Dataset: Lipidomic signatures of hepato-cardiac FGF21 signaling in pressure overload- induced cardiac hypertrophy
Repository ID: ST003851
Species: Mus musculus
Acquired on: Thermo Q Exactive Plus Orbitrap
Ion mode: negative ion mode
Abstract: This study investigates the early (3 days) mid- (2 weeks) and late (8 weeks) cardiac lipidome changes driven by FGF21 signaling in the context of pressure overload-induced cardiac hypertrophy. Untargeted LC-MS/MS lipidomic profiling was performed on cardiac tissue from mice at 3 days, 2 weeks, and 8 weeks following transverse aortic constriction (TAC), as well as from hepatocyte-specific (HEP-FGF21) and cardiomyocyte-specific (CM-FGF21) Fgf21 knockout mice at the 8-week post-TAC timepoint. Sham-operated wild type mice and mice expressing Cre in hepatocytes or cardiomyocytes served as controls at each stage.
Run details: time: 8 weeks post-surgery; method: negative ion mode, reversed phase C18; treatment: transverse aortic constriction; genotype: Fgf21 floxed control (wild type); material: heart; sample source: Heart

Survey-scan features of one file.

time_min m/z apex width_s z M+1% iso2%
1.67 652.3836 8.2e4 6 - - -
1.70 558.3335 2.1e5 5 - - -
1.70 762.6010 1.4e5 5 1 38 -
1.70 560.3311 9.3e4 6 - - -
1.70 547.0217 7.0e4 8 - - -
1.70 419.0334 6.5e4 6 - - -
1.71 682.3398 3.8e5 5 1 37 -
1.71 859.5881 3.7e5 5 1 60 25
1.71 716.2934 3.6e5 5 - - -
1.71 717.2912 2.9e5 6 1 57 16
1.71 585.3523 2.3e5 6 1 38 -
1.71 508.3311 2.0e5 6 1 52 -
1.71 283.2644 1.3e5 5 - - -
1.71 636.3500 1.3e5 5 - - -
1.71 839.6195 1.2e5 4 1 58 -
1.71 820.2154 7.1e4 5 - - -
1.71 389.0060 6.8e4 12 - - -
1.71 349.0136 6.5e4 9 - - -
1.72 671.2856 8.2e4 5 - - -
1.72 819.2175 6.7e4 5 - - -
1.75 161.8928 3.2e5 6 - - -
1.75 564.3312 1.7e5 6 1 28 -
1.75 217.8775 1.7e5 3 - - -
1.77 594.3783 3.1e5 5 1 32 -
1.77 218.8773 1.4e5 15 - - -
1.77 178.8576 1.1e5 4 - - -
1.78 188.8866 4.2e5 4 - - -
1.80 427.1586 1.8e5 4 - - -
1.80 327.2336 1.5e5 4 1 27 -
1.80 443.1536 1.4e5 4 - - -
1.80 505.1134 9.3e4 4 - - -
1.82 330.8576 3.0e5 25 - - -
1.82 210.8478 7.3e4 5 - - -
1.84 187.8878 4.0e5 15 - - -
1.85 176.8583 7.4e4 12 - - -
1.86 218.8773 1.3e5 7 - - -
1.89 212.9974 6.0e4 21 - - -
1.91 198.9035 4.0e5 12 - - -
1.91 505.1495 2.6e5 4 - - -
1.91 509.1523 1.7e5 4 - - -
1.91 503.1501 1.6e5 4 - - -
1.91 178.8577 1.5e5 9 - - -
1.91 177.9075 1.4e5 6 - - -
1.91 244.9036 1.4e5 6 - - -
1.91 210.8479 9.2e4 15 - - -
1.91 473.2829 7.6e4 5 - - -
1.91 163.8885 7.2e4 8 - - -
1.91 166.8900 6.3e4 5 - - -
1.91 289.0119 6.3e4 9 - - -
1.91 160.8877 6.3e4 7 - - -
1.93 507.1498 3.9e5 4 - - -
1.93 161.8929 3.4e5 20 - - -
1.93 150.8883 3.0e5 5 - - -
1.93 501.1519 2.5e5 4 - - -
1.93 504.1510 2.4e5 4 - - -
1.93 506.1511 1.9e5 4 - - -
1.93 152.8854 1.0e5 6 - - -
1.93 257.0051 6.5e4 11 - - -
1.97 403.1586 7.5e4 4 - - -
1.98 178.8577 1.4e5 9 - - -
1.98 419.1540 6.1e4 4 - - -
2.02 184.8888 4.1e5 27 - - -
2.02 218.8773 1.3e5 9 - - -
2.03 554.3832 7.4e4 8 1 38 -
2.04 180.9724 1.5e5 26 - - -
2.06 160.9172 6.0e4 20 - - -
2.11 176.8582 6.3e4 7 - - -
2.12 379.1588 8.5e4 4 - - -
2.12 210.8478 7.1e4 4 - - -
2.12 395.1534 6.4e4 3 - - -
2.14 239.8172 6.2e4 32 - - -
2.15 494.3259 8.4e4 5 - - -
2.15 466.3305 6.2e4 5 - - -
2.16 218.8773 1.2e5 3 - - -
2.16 228.8534 7.5e4 82 - - -
2.18 178.8577 1.3e5 5 - - -
2.21 218.8772 1.3e5 4 - - -
2.23 161.8929 3.5e5 19 - - -
2.23 330.8577 2.9e5 30 - - -
2.25 210.8479 7.7e4 8 - - -
2.25 176.8583 6.7e4 11 - - -
2.36 184.8888 4.2e5 66 - - -
2.36 178.8577 1.3e5 6 - - -
2.36 218.8773 1.3e5 6 - - -
2.36 176.8583 7.5e4 4 - - -
2.39 396.2183 8.8e4 4 - - -
2.39 210.8478 6.9e4 4 - - -
2.45 210.8478 7.3e4 4 - - -
2.46 180.9724 1.5e5 30 - - -
2.49 206.9719 1.4e5 41 - - -
2.49 218.8773 1.3e5 14 - - -
2.50 622.4097 6.9e4 5 - - -
2.52 176.8583 6.5e4 9 - - -
2.53 210.8479 9.0e4 6 - - -
2.54 178.8578 1.3e5 19 - - -
2.58 158.8849 2.9e5 155 - - -
2.60 210.8478 9.5e4 3 - - -
2.63 441.2037 1.3e5 5 - - -
2.68 374.1727 3.7e5 4 - - -
2.68 436.1321 1.4e5 4 - - -
2.68 430.1337 1.0e5 5 - - -
2.68 359.8461 9.6e4 15 - - -
2.68 434.1313 8.8e4 5 - - -
2.68 433.1327 8.6e4 5 - - -
2.68 230.9881 6.4e4 5 - - -
2.68 358.8484 6.3e4 21 - - -
2.68 563.0708 6.2e4 4 - - -
2.68 435.1334 6.2e4 3 - - -
2.68 590.0897 6.0e4 5 - - -
2.70 355.1590 4.1e5 5 - - -
2.70 371.1538 2.7e5 5 - - -
2.70 433.1134 7.4e4 4 - - -
2.70 430.1141 7.3e4 4 - - -
2.70 431.1127 7.2e4 5 - - -
2.70 212.9973 6.5e4 16 - - -
2.70 324.8947 6.2e4 23 - - -
2.73 245.0041 6.6e4 15 - - -
2.74 218.8770 9.3e4 7 - - -
2.75 479.0339 6.1e4 17 - - -
2.76 184.8630 2.4e5 10 - - -
2.76 178.8577 1.9e5 8 - - -
2.76 176.8582 8.0e4 14 - - -
2.76 451.0394 6.3e4 16 - - -
2.80 489.2166 3.8e5 6 - - -
2.80 240.9113 3.7e5 7 - - -
2.80 274.8961 3.7e5 7 - - -
2.80 161.9124 3.6e5 6 - - -
2.80 161.8929 3.4e5 27 - - -
2.80 152.8853 3.3e5 6 - - -
2.80 723.5957 3.3e5 6 - - -
2.80 202.8564 3.2e5 10 - - -
2.80 265.1481 3.0e5 6 - - -
2.80 177.9074 2.8e5 6 - - -
2.80 312.1725 2.8e5 14 - - -
2.80 183.9162 2.7e5 45 - - -
2.80 573.1469 2.5e5 6 - - -
2.80 311.1638 2.3e5 8 - - -
2.80 340.2038 2.2e5 9 - - -
2.80 557.1519 2.1e5 6 - - -
2.80 164.8879 2.1e5 7 - - -
2.80 227.9066 2.0e5 187 - - -
2.80 259.9010 2.0e5 8 - - -
2.80 156.9798 1.9e5 6 - - -
2.80 218.8773 1.8e5 9 - - -
2.80 161.8883 1.8e5 7 - - -
2.80 217.8533 1.8e5 8 - - -
2.80 197.8558 1.8e5 15 - - -
2.80 190.8583 1.7e5 12 - - -
2.80 195.8543 1.6e5 8 - - -
2.80 197.8514 1.5e5 88 - - -
2.80 236.8415 1.4e5 106 - - -
2.80 859.5885 1.4e5 6 - - -
2.80 226.9086 1.3e5 18 - - -
2.80 342.8558 1.3e5 7 - - -
2.80 746.6147 1.3e5 7 - - -
2.80 182.9184 1.3e5 6 - - -
2.80 163.8885 1.2e5 6 - - -
2.80 341.8579 1.2e5 14 - - -
2.80 243.9529 1.1e5 6 - - -
2.80 298.1567 1.0e5 18 - - -
2.80 202.8584 9.7e4 6 - - -
2.80 170.8321 9.5e4 7 - - -
2.80 293.1798 9.5e4 8 - - -
2.80 279.1638 9.2e4 8 - - -
2.80 214.8587 8.5e4 8 - - -
2.80 256.9064 8.5e4 8 - - -
2.80 160.8877 8.0e4 8 - - -
2.80 275.8960 7.8e4 8 - - -
2.80 309.1747 7.5e4 10 - - -
2.80 314.8660 7.3e4 14 - - -
2.80 168.8351 7.2e4 7 - - -
2.80 166.8900 6.9e4 7 - - -
2.80 222.8737 6.7e4 8 - - -
2.80 196.8781 6.6e4 9 - - -
2.80 185.8631 6.6e4 10 - - -
2.80 353.2011 6.5e4 6 - - -
2.80 156.8970 6.4e4 21 - - -
2.83 162.8873 1.1e5 8 - - -
2.83 192.8554 8.6e4 18 - - -
2.83 279.0065 6.7e4 14 - - -
2.83 389.0061 5.9e4 16 - - -
2.85 337.0297 5.9e4 15 - - -
2.89 210.8479 9.2e4 18 - - -
2.90 178.8577 1.4e5 5 - - -
2.91 176.8583 6.8e4 10 - - -
2.94 218.8772 1.3e5 3 - - -
2.98 736.5202 6.3e4 3 - - -
2.99 218.8773 1.4e5 9 - - -
3.00 176.8581 6.7e4 3 - - -
3.01 178.8577 1.6e5 13 - - -
3.01 339.7883 6.9e4 38 - - -
3.03 366.8073 6.8e4 42 - - -
3.04 492.3465 1.6e5 6 1 31 -
3.11 839.4880 2.6e5 5 1 46 -
3.11 494.3621 8.5e4 4 - - -
3.15 218.8773 1.1e5 4 - - -
3.19 815.4882 2.2e5 4 1 51 -
3.19 176.8583 8.1e4 8 - - -
3.21 173.8813 1.1e5 83 - - -
3.22 203.8774 8.2e4 30 - - -
